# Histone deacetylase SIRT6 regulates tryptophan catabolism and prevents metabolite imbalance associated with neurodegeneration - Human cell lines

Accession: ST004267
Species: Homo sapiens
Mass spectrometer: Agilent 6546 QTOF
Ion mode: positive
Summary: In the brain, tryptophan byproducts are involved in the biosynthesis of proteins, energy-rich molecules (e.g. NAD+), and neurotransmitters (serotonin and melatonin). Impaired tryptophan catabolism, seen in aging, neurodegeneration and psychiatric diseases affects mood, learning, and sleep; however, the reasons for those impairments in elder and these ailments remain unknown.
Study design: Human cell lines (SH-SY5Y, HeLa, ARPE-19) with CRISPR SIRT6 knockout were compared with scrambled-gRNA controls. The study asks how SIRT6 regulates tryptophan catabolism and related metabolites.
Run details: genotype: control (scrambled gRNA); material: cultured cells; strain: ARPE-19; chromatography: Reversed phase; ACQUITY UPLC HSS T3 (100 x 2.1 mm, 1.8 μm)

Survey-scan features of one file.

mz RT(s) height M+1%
910.088 485 2.9e4 -
834.844 485 2.7e4 -
834.791 485 2.7e4 -
932.588 485 2.5e4 -
835.002 485 2.5e4 -
835.056 485 2.3e4 -
950.828 485 2.0e4 -
834.738 485 2.0e4 -
880.890 485 1.9e4 -
835.108 485 1.7e4 -
950.769 485 1.5e4 -
835.161 485 1.4e4 -
739.825 485 1.4e4 -
932.706 486 1.0e5 -
991.752 486 8.8e4 -
992.812 486 8.5e4 28
588.409 486 7.0e4 -
991.814 486 5.5e4 70
881.558 486 4.5e4 -
934.530 486 4.0e4 32
880.946 486 3.6e4 -
834.950 486 3.0e4 -
951.123 486 1.9e4 -
995.372 486 1.7e4 -
739.637 486 1.7e4 -
788.744 486 1.7e4 138
834.686 486 1.6e4 -
986.094 486 1.6e4 -
882.389 486 1.4e4 -
995.309 486 1.4e4 -
933.297 488 1.4e5 34
318.181 488 1.3e5 -
933.355 488 1.0e5 50
992.499 488 8.5e4 68
933.414 488 6.9e4 66
933.472 488 4.8e4 86
997.613 488 2.6e4 57
933.591 488 2.4e4 -
911.861 488 2.0e4 -
997.183 488 1.9e4 -
